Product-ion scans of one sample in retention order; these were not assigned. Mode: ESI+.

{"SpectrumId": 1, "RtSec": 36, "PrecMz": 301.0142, "productMz": [107.061, 108.068, 130.066, 144.053, 158.073, 159.078, 168.054, 169.064, 170.071, 171.074, 184.073, 185.081, 186.089, 187.092, 204.031, 205.034, 206.028, 219.042, 220.046, 221.057, 222.062, 223.054], "rel": [10, 25, 2, 3, 3, 5, 3, 11, 4, 3, 3, 39, 100, 8, 15, 4, 5, 10, 5, 62, 8, 18]}

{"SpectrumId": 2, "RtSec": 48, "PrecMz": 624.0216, "productMz": [221.061, 223.055, 243.040, 245.036, 289.940, 331.951, 333.943, 352.950, 373.967, 374.027, 391.975, 395.960, 413.976, 415.972, 455.988, 457.987, 475.995, 477.987, 540.007, 541.009, 558.014, 622.029], "rel": [7, 5, 16, 4, 5, 3, 3, 3, 3, 3, 4, 3, 5, 4, 8, 4, 7, 7, 20, 4, 6, 100]}

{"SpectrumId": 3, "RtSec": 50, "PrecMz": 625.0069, "productMz": [221.056, 243.041, 245.037, 268.924, 289.945, 292.927, 349.964, 353.948, 393.960, 394.075, 413.973, 415.974, 455.992, 475.997, 476.990, 477.994, 478.978, 540.010, 541.004, 558.018, 622.028, 623.033], "rel": [14, 31, 8, 8, 9, 7, 6, 10, 6, 6, 7, 9, 6, 9, 6, 12, 7, 22, 6, 6, 100, 48]}

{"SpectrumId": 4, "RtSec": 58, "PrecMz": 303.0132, "productMz": [107.059, 108.067, 109.069, 158.072, 159.078, 169.065, 170.066, 180.038, 182.030, 184.068, 185.080, 186.089, 187.092, 204.031, 206.029, 219.043, 220.043, 221.059, 222.058, 223.055, 224.061, 238.898], "rel": [16, 53, 4, 4, 8, 18, 12, 5, 4, 7, 60, 100, 16, 27, 6, 14, 6, 55, 13, 21, 5, 5]}

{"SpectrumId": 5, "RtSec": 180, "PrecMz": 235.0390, "productMz": [92.053, 93.054, 107.063, 132.903, 136.928, 143.060, 146.977, 149.059, 152.906, 153.045, 154.037, 154.987, 166.100, 170.070, 170.926, 185.929, 203.934, 204.036, 205.040, 206.049, 207.038, 210.917], "rel": [5, 6, 5, 5, 4, 9, 4, 5, 5, 17, 5, 5, 5, 15, 4, 5, 5, 6, 100, 4, 33, 5]}

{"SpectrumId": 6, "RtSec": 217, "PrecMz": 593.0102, "productMz": [156.009, 285.016, 307.002, 308.001, 308.998, 310.002, 311.002, 325.012, 327.013, 358.998], "rel": [5, 4, 100, 21, 47, 5, 3, 4, 3, 3]}

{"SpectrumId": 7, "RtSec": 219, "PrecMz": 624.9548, "productMz": [106.056, 156.010, 269.940, 289.947, 291.940, 322.974, 337.265, 343.223, 354.662, 358.990, 360.984, 450.831, 457.996, 511.040, 512.443, 524.418, 540.009, 540.065, 541.008, 558.019, 622.028, 623.041], "rel": [7, 10, 7, 9, 14, 7, 9, 9, 7, 7, 7, 7, 7, 7, 7, 7, 22, 10, 7, 17, 100, 39]}

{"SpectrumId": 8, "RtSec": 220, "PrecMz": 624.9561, "productMz": [106.053, 108.048, 140.016, 168.070, 184.072, 291.979, 337.286, 343.249, 374.953, 393.963, 413.974, 455.998, 457.977, 476.971, 477.997, 485.472, 540.005, 540.065, 622.030, 622.115, 622.960, 623.026], "rel": [10, 6, 13, 6, 12, 6, 6, 7, 8, 10, 7, 9, 8, 9, 9, 6, 20, 7, 100, 7, 8, 22]}

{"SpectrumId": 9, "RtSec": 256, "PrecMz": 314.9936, "productMz": [110.115, 119.084, 140.993, 142.123, 143.058, 150.987, 159.004, 170.080, 185.000, 196.973, 205.039, 206.036, 207.040, 210.914, 228.876, 235.039, 237.049, 239.018, 268.136, 284.995, 286.993, 313.215], "rel": [11, 11, 11, 10, 10, 10, 11, 12, 10, 10, 100, 9, 19, 11, 10, 14, 12, 15, 11, 25, 18, 14]}

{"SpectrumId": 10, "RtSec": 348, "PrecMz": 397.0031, "productMz": [66.933, 152.893, 168.058, 169.062, 204.033, 205.031, 205.916, 206.029, 220.028, 221.003, 221.030, 222.028, 223.072, 255.037, 267.989, 303.178, 304.198, 331.034, 331.224, 351.176, 355.173, 356.868], "rel": [12, 12, 24, 31, 100, 27, 12, 35, 100, 19, 17, 22, 14, 13, 17, 14, 13, 12, 13, 12, 13, 12]}

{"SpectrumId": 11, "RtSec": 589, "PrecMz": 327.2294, "productMz": [95.086, 113.980, 125.091, 137.098, 145.100, 149.021, 155.109, 164.032, 171.110, 186.822, 191.109, 191.882, 207.050, 224.087, 243.055, 245.899, 261.210, 285.177, 286.136, 324.099, 325.215, 327.230], "rel": [9, 8, 8, 8, 9, 9, 12, 8, 8, 9, 11, 10, 8, 8, 8, 9, 8, 11, 10, 8, 13, 100]}

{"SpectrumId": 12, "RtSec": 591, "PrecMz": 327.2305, "productMz": [98.972, 105.075, 122.997, 132.934, 163.089, 171.118, 174.972, 211.120, 215.977, 222.887, 230.088, 232.194, 238.138, 268.847, 270.071, 278.936, 301.163, 310.196, 323.859, 324.833, 325.213, 327.230], "rel": [9, 9, 7, 9, 9, 7, 8, 8, 8, 8, 8, 9, 7, 7, 8, 8, 10, 8, 11, 7, 22, 100]}

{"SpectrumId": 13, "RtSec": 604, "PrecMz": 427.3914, "productMz": [111.119, 124.971, 173.990, 181.107, 181.955, 216.020, 224.004, 232.912, 240.993, 263.074, 291.836, 297.117, 298.980, 313.210, 324.324, 325.331, 339.123, 341.233, 357.242, 361.287, 371.167, 423.174], "rel": [12, 11, 12, 10, 11, 11, 12, 13, 11, 13, 12, 11, 11, 14, 100, 31, 11, 14, 12, 12, 11, 10]}

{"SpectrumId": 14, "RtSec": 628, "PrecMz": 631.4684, "productMz": [138.072, 219.057, 231.164, 232.923, 256.075, 284.808, 286.047, 299.099, 301.150, 327.227, 328.232, 328.286, 329.199, 329.236, 330.150, 331.200, 403.989, 421.298, 479.134, 491.103, 518.835, 553.002], "rel": [5, 5, 5, 5, 5, 5, 6, 5, 9, 100, 53, 5, 5, 15, 5, 6, 6, 6, 5, 5, 5, 5]}

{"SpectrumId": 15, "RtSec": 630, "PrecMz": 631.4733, "productMz": [155.064, 156.090, 174.996, 214.891, 228.049, 260.003, 295.187, 325.222, 326.210, 327.229, 328.236, 328.275, 329.234, 330.221, 334.254, 365.033, 370.178, 442.941, 505.150, 510.112, 553.462, 558.556], "rel": [6, 7, 6, 7, 6, 6, 6, 7, 6, 100, 30, 10, 10, 6, 6, 6, 6, 7, 6, 7, 6, 6]}

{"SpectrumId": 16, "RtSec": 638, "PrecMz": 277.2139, "productMz": [91.057, 107.087, 117.072, 121.030, 133.099, 133.907, 140.993, 149.024, 150.023, 167.037, 169.932, 170.926, 170.957, 191.142, 191.863, 192.914, 195.915, 201.921, 219.114, 250.871, 257.274, 275.115], "rel": [8, 9, 8, 15, 8, 18, 9, 100, 14, 9, 7, 11, 9, 9, 10, 11, 8, 8, 9, 8, 8, 8]}

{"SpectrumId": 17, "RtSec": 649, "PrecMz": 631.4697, "productMz": [127.048, 189.007, 221.195, 265.927, 289.359, 298.986, 315.186, 324.249, 327.229, 328.231, 328.915, 329.237, 346.239, 351.205, 357.917, 358.398, 404.745, 466.111, 472.018, 481.422, 571.061, 628.382], "rel": [10, 12, 10, 11, 12, 10, 11, 10, 100, 39, 10, 19, 11, 12, 10, 10, 10, 12, 10, 10, 11, 12]}

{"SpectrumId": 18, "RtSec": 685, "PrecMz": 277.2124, "productMz": [121.030, 123.080, 134.015, 136.928, 145.099, 149.022, 151.078, 156.088, 160.915, 167.037, 174.902, 177.905, 183.118, 187.148, 210.041, 214.105, 216.184, 227.064, 232.208, 233.157, 257.229, 275.207], "rel": [9, 10, 11, 9, 10, 100, 10, 10, 10, 10, 12, 9, 12, 9, 9, 11, 10, 11, 9, 10, 10, 11]}

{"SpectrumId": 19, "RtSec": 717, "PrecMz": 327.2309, "productMz": [103.071, 107.093, 114.088, 118.963, 145.127, 155.084, 159.118, 181.163, 187.164, 194.884, 196.090, 201.194, 203.180, 215.880, 220.873, 222.857, 227.178, 268.085, 283.288, 285.281, 325.220, 327.227], "rel": [10, 9, 9, 9, 10, 12, 9, 9, 9, 10, 10, 10, 10, 9, 12, 10, 10, 9, 9, 21, 14, 100]}

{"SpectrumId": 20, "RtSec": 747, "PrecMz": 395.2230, "productMz": [98.975, 145.016, 155.014, 155.036, 156.981, 158.997, 167.035, 170.995, 173.009, 174.992, 176.983, 177.004, 184.988, 185.009, 187.003, 187.027, 189.006, 191.004, 199.000, 203.020, 313.165, 331.176], "rel": [30, 28, 25, 31, 28, 59, 28, 53, 52, 100, 30, 30, 43, 48, 26, 28, 61, 25, 26, 25, 47, 44]}

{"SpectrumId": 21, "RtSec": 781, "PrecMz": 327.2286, "productMz": [58.912, 114.101, 120.052, 124.086, 148.086, 157.041, 167.139, 171.110, 205.836, 212.883, 215.893, 216.894, 220.885, 228.882, 233.900, 234.904, 238.889, 243.877, 246.962, 275.909, 325.215, 327.230], "rel": [9, 11, 9, 10, 14, 9, 9, 10, 9, 12, 10, 11, 9, 9, 14, 15, 9, 9, 9, 9, 9, 100]}

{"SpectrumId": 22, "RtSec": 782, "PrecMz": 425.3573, "productMz": [99.070, 119.999, 127.008, 139.000, 142.998, 157.014, 158.989, 169.049, 170.993, 174.019, 174.994, 187.007, 189.005, 191.027, 195.065, 213.039, 214.026, 217.086, 341.212, 385.304, 385.337, 425.359], "rel": [11, 12, 18, 11, 12, 14, 20, 16, 17, 12, 31, 12, 12, 12, 14, 23, 11, 14, 18, 19, 11, 100]}

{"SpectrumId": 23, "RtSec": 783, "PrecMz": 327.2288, "productMz": [116.973, 124.090, 130.974, 134.061, 154.182, 173.113, 187.148, 214.087, 220.864, 235.879, 237.160, 244.893, 246.913, 247.247, 249.930, 277.897, 284.301, 285.269, 285.292, 303.290, 325.210, 327.229], "rel": [6, 9, 6, 8, 6, 6, 6, 6, 8, 6, 6, 7, 7, 7, 7, 6, 7, 6, 7, 12, 6, 100]}

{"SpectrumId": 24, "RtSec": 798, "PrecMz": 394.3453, "productMz": [106.067, 134.097, 134.127, 145.012, 149.025, 158.989, 177.079, 181.050, 265.986, 269.175, 277.254, 281.160, 300.107, 303.217, 311.915, 323.263, 329.232, 334.246, 347.264, 350.250, 392.136, 394.346], "rel": [4, 16, 4, 4, 6, 7, 4, 5, 4, 4, 4, 4, 4, 4, 4, 6, 6, 4, 4, 4, 4, 100]}

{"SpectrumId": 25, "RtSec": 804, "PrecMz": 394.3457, "productMz": [115.965, 134.099, 135.098, 138.098, 143.999, 149.025, 150.025, 158.957, 167.083, 183.047, 303.233, 309.222, 322.263, 323.265, 331.179, 349.236, 350.160, 378.237, 379.310, 392.213, 392.308, 394.342], "rel": [13, 39, 14, 16, 14, 38, 21, 15, 13, 13, 14, 15, 14, 21, 17, 16, 13, 13, 27, 13, 13, 100]}

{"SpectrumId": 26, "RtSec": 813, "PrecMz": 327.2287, "productMz": [98.962, 100.078, 106.085, 107.083, 135.120, 152.143, 161.094, 162.865, 185.168, 201.894, 202.779, 215.886, 227.178, 235.894, 255.126, 256.278, 284.303, 296.120, 324.321, 325.209, 325.319, 327.229], "rel": [6, 6, 7, 6, 6, 6, 7, 6, 6, 8, 6, 7, 6, 9, 6, 10, 9, 6, 9, 32, 6, 100]}

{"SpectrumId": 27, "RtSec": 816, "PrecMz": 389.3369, "productMz": [98.117, 136.085, 148.114, 149.022, 149.134, 174.079, 193.996, 223.106, 237.107, 258.090, 265.941, 270.127, 315.203, 328.306, 343.176, 343.209, 345.186, 351.098, 387.223, 387.283, 387.388, 389.336], "rel": [9, 10, 8, 100, 9, 8, 9, 9, 9, 8, 9, 9, 8, 9, 10, 8, 9, 9, 11, 11, 10, 16]}

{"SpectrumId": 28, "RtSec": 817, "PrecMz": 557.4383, "productMz": [111.045, 155.020, 159.047, 184.892, 187.054, 189.168, 201.056, 232.033, 241.082, 268.211, 309.124, 314.985, 329.066, 353.101, 371.272, 450.739, 463.095, 479.296, 499.248, 554.276, 555.446, 557.440], "rel": [6, 7, 7, 6, 6, 7, 6, 6, 6, 8, 6, 7, 9, 7, 7, 8, 8, 7, 7, 8, 9, 100]}

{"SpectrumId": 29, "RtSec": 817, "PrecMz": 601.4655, "productMz": [91.062, 154.061, 177.125, 185.117, 209.074, 264.274, 273.225, 273.856, 288.194, 299.192, 311.137, 320.227, 334.832, 335.250, 359.136, 414.226, 502.246, 515.275, 574.977, 599.365, 599.495, 601.469], "rel": [8, 8, 13, 8, 9, 8, 8, 9, 8, 8, 10, 17, 26, 9, 8, 8, 8, 10, 8, 12, 12, 100]}

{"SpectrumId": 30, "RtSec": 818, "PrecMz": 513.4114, "productMz": [137.137, 142.119, 152.967, 187.069, 256.262, 265.202, 283.263, 284.266, 287.178, 328.234, 332.178, 363.784, 399.106, 431.292, 434.071, 459.402, 469.385, 469.559, 471.383, 511.304, 511.367, 513.413], "rel": [3, 5, 3, 4, 5, 4, 9, 4, 3, 4, 3, 4, 4, 4, 3, 3, 4, 3, 3, 3, 6, 100]}

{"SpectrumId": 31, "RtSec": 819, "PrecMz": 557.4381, "productMz": [99.081, 152.061, 184.890, 209.226, 240.046, 241.116, 251.248, 263.241, 284.294, 298.282, 330.225, 390.339, 419.266, 434.978, 481.440, 495.847, 513.034, 531.115, 540.353, 551.238, 555.392, 557.436], "rel": [5, 5, 5, 5, 5, 5, 7, 5, 6, 5, 5, 5, 5, 6, 5, 5, 5, 5, 5, 5, 7, 100]}

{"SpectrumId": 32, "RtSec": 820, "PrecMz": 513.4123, "productMz": [125.024, 132.997, 133.103, 163.073, 171.000, 177.129, 235.107, 256.263, 259.129, 331.161, 361.653, 401.221, 426.829, 452.902, 458.869, 469.516, 471.426, 510.094, 510.880, 511.317, 511.382, 513.412], "rel": [2, 3, 5, 2, 3, 3, 3, 4, 2, 2, 2, 3, 2, 3, 3, 3, 3, 2, 3, 4, 3, 100]}

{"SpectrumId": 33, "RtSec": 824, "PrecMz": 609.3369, "productMz": [127.151, 175.037, 180.871, 196.181, 268.289, 287.279, 289.193, 301.148, 313.163, 401.218, 461.351, 462.060, 480.672, 515.473, 564.302, 570.462, 581.462, 606.472, 606.706, 607.335, 607.482, 609.340], "rel": [14, 16, 14, 19, 25, 14, 17, 13, 13, 14, 15, 14, 16, 13, 13, 13, 12, 16, 13, 14, 20, 100]}

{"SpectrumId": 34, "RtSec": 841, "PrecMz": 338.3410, "productMz": [88.081, 107.965, 113.082, 121.104, 123.111, 136.078, 142.122, 151.114, 158.111, 158.138, 163.149, 199.118, 219.090, 224.200, 229.201, 241.023, 256.171, 263.228, 267.232, 284.291, 336.142, 338.341], "rel": [8, 9, 7, 8, 9, 6, 7, 8, 8, 8, 8, 8, 7, 10, 7, 8, 7, 7, 8, 11, 7, 100]}

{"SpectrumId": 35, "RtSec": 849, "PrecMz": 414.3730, "productMz": [107.973, 119.102, 136.055, 161.102, 189.018, 198.007, 256.235, 285.111, 291.911, 307.303, 327.234, 353.097, 371.240, 375.290, 379.104, 390.179, 398.309, 398.353, 399.346, 412.371, 412.444, 414.373], "rel": [5, 9, 6, 6, 6, 6, 6, 5, 7, 6, 5, 7, 6, 6, 6, 7, 6, 12, 6, 5, 6, 100]}

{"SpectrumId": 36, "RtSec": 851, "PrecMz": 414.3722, "productMz": [101.067, 119.083, 133.064, 138.065, 147.006, 161.102, 189.124, 191.015, 197.131, 219.178, 233.151, 245.169, 255.141, 270.953, 316.889, 331.164, 360.395, 369.222, 370.166, 395.192, 399.373, 414.374], "rel": [10, 9, 7, 8, 7, 9, 7, 8, 7, 9, 7, 7, 10, 11, 8, 9, 8, 8, 8, 8, 8, 100]}

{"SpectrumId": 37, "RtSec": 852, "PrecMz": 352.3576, "productMz": [102.096, 103.091, 119.085, 127.106, 133.838, 140.107, 141.118, 148.083, 153.019, 155.044, 162.070, 165.021, 189.133, 215.150, 248.167, 251.894, 271.198, 312.337, 313.227, 331.190, 344.282, 352.358], "rel": [10, 7, 7, 6, 8, 7, 6, 6, 6, 7, 6, 7, 6, 6, 6, 6, 7, 6, 6, 6, 10, 100]}

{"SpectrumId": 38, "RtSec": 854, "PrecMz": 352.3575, "productMz": [141.010, 151.161, 156.135, 192.182, 218.960, 227.178, 255.069, 256.254, 257.162, 258.198, 267.229, 268.931, 284.297, 285.319, 304.258, 306.224, 311.199, 333.168, 349.182, 349.651, 350.182, 352.357], "rel": [6, 6, 8, 6, 6, 5, 5, 6, 6, 6, 7, 6, 7, 5, 5, 6, 6, 7, 5, 6, 6, 100]}

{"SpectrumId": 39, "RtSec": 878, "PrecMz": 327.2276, "productMz": [98.967, 126.974, 133.032, 159.017, 160.001, 189.059, 192.873, 194.870, 210.883, 215.885, 216.947, 217.133, 217.900, 222.867, 228.887, 230.880, 233.902, 238.875, 243.884, 245.877, 256.254, 327.228], "rel": [10, 8, 11, 8, 9, 9, 12, 9, 8, 12, 9, 8, 11, 8, 13, 9, 10, 15, 13, 9, 12, 100]}

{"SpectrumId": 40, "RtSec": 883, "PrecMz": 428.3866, "productMz": [132.085, 134.029, 137.084, 163.071, 171.027, 179.106, 198.094, 203.028, 203.184, 204.996, 289.221, 300.225, 301.094, 325.103, 358.176, 367.815, 372.139, 381.208, 382.331, 394.163, 425.369, 428.389], "rel": [10, 10, 13, 10, 10, 13, 10, 15, 11, 10, 15, 10, 11, 10, 11, 18, 11, 11, 12, 11, 18, 100]}

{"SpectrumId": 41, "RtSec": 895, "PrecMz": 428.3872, "productMz": [65.974, 121.099, 142.126, 155.010, 156.973, 175.074, 177.087, 188.985, 190.022, 192.003, 208.161, 233.145, 327.252, 383.233, 388.959, 392.928, 402.469, 413.359, 425.348, 425.377, 426.373, 428.386], "rel": [5, 3, 4, 4, 5, 4, 4, 4, 4, 4, 4, 4, 4, 4, 4, 3, 4, 4, 4, 4, 3, 100]}

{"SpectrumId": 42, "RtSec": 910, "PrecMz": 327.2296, "productMz": [108.884, 129.005, 133.978, 139.010, 157.008, 158.964, 192.870, 215.214, 215.890, 228.892, 230.864, 230.878, 233.900, 235.895, 238.878, 243.882, 251.913, 261.898, 263.896, 282.285, 325.210, 327.229], "rel": [8, 8, 7, 8, 9, 8, 10, 8, 16, 14, 8, 9, 12, 14, 12, 12, 16, 21, 9, 8, 19, 100]}

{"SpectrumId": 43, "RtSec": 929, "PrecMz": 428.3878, "productMz": [103.077, 130.999, 133.096, 174.984, 176.114, 198.081, 200.956, 207.026, 226.955, 245.181, 246.253, 253.128, 258.182, 261.083, 311.241, 311.290, 359.184, 371.256, 375.373, 414.378, 426.364, 428.384], "rel": [11, 12, 14, 14, 16, 13, 11, 11, 19, 13, 14, 10, 10, 13, 10, 10, 15, 12, 12, 13, 19, 100]}

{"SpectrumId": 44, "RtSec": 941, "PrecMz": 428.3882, "productMz": [120.968, 138.116, 149.122, 173.011, 198.997, 200.996, 212.139, 220.179, 233.758, 241.050, 261.263, 272.994, 273.217, 309.710, 315.107, 315.202, 336.130, 343.307, 374.207, 417.394, 426.366, 428.385], "rel": [10, 7, 10, 9, 9, 10, 7, 11, 9, 10, 8, 12, 9, 9, 7, 8, 9, 8, 9, 9, 11, 100]}

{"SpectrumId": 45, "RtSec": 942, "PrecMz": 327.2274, "productMz": [117.959, 131.085, 137.083, 149.112, 184.208, 192.877, 202.864, 215.887, 220.865, 230.862, 231.880, 233.898, 236.892, 238.874, 243.895, 256.895, 261.903, 262.879, 288.135, 325.210, 325.260, 327.224], "rel": [18, 16, 16, 13, 13, 20, 15, 36, 19, 16, 20, 27, 13, 17, 17, 13, 16, 14, 14, 13, 15, 100]}

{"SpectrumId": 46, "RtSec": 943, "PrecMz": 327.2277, "productMz": [116.969, 120.084, 126.966, 210.885, 212.888, 215.886, 218.853, 220.867, 222.870, 228.891, 232.867, 233.897, 237.894, 238.873, 243.882, 245.897, 251.912, 256.898, 284.295, 294.185, 325.205, 327.229], "rel": [19, 11, 11, 17, 11, 29, 11, 16, 14, 19, 17, 35, 11, 18, 23, 12, 12, 11, 11, 15, 11, 100]}

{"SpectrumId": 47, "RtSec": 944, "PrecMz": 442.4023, "productMz": [107.964, 120.957, 140.111, 169.030, 203.033, 231.124, 232.171, 244.127, 260.028, 291.903, 311.304, 323.167, 327.226, 328.218, 331.739, 372.981, 400.218, 426.370, 432.369, 432.737, 440.374, 442.404], "rel": [10, 9, 13, 10, 12, 12, 9, 8, 8, 12, 8, 9, 22, 10, 12, 9, 10, 9, 9, 8, 11, 100]}

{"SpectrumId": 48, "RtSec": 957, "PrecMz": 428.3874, "productMz": [109.099, 119.082, 133.961, 154.999, 167.000, 190.998, 207.052, 216.107, 239.088, 256.269, 259.208, 271.171, 299.047, 301.144, 309.137, 311.311, 341.082, 383.215, 413.364, 425.457, 426.363, 428.388], "rel": [10, 12, 9, 9, 9, 10, 9, 9, 9, 9, 10, 10, 10, 14, 14, 14, 9, 13, 12, 11, 11, 100]}

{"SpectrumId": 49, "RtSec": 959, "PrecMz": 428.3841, "productMz": [107.082, 118.082, 137.987, 158.969, 167.041, 190.910, 197.098, 214.078, 219.080, 232.074, 244.167, 284.033, 291.190, 311.297, 317.202, 380.330, 384.321, 425.162, 426.351, 426.393, 426.454, 428.387], "rel": [9, 11, 10, 8, 12, 11, 10, 10, 9, 8, 8, 13, 10, 9, 8, 9, 9, 11, 8, 8, 8, 100]}

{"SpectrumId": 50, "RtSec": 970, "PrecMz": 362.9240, "productMz": [90.977, 95.083, 156.990, 158.963, 158.994, 172.876, 190.125, 226.952, 226.991, 242.119, 249.910, 254.281, 261.254, 264.176, 270.994, 276.784, 295.216, 315.191, 320.108, 325.219, 332.231, 345.151], "rel": [12, 10, 9, 100, 10, 10, 11, 28, 9, 9, 9, 10, 9, 8, 12, 14, 9, 9, 12, 10, 9, 8]}

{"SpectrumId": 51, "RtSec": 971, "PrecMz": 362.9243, "productMz": [90.978, 118.071, 119.082, 158.964, 165.979, 167.985, 168.999, 184.891, 212.119, 214.861, 226.948, 230.016, 235.960, 247.130, 265.223, 289.168, 317.231, 344.317, 361.178, 361.249, 361.307, 361.350], "rel": [14, 8, 8, 100, 9, 9, 8, 9, 8, 8, 36, 10, 9, 10, 8, 8, 9, 8, 8, 8, 14, 8]}

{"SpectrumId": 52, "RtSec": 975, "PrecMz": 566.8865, "productMz": [104.947, 133.091, 145.906, 158.964, 159.963, 162.041, 165.051, 166.017, 184.889, 212.965, 223.922, 226.948, 226.994, 252.868, 254.132, 269.044, 320.866, 326.829, 362.994, 482.817, 551.795, 565.334], "rel": [11, 10, 8, 60, 15, 10, 10, 8, 14, 9, 9, 100, 11, 14, 8, 9, 9, 9, 8, 8, 9, 8]}

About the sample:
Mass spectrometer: maXis
Sample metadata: a blank or control run
Sample: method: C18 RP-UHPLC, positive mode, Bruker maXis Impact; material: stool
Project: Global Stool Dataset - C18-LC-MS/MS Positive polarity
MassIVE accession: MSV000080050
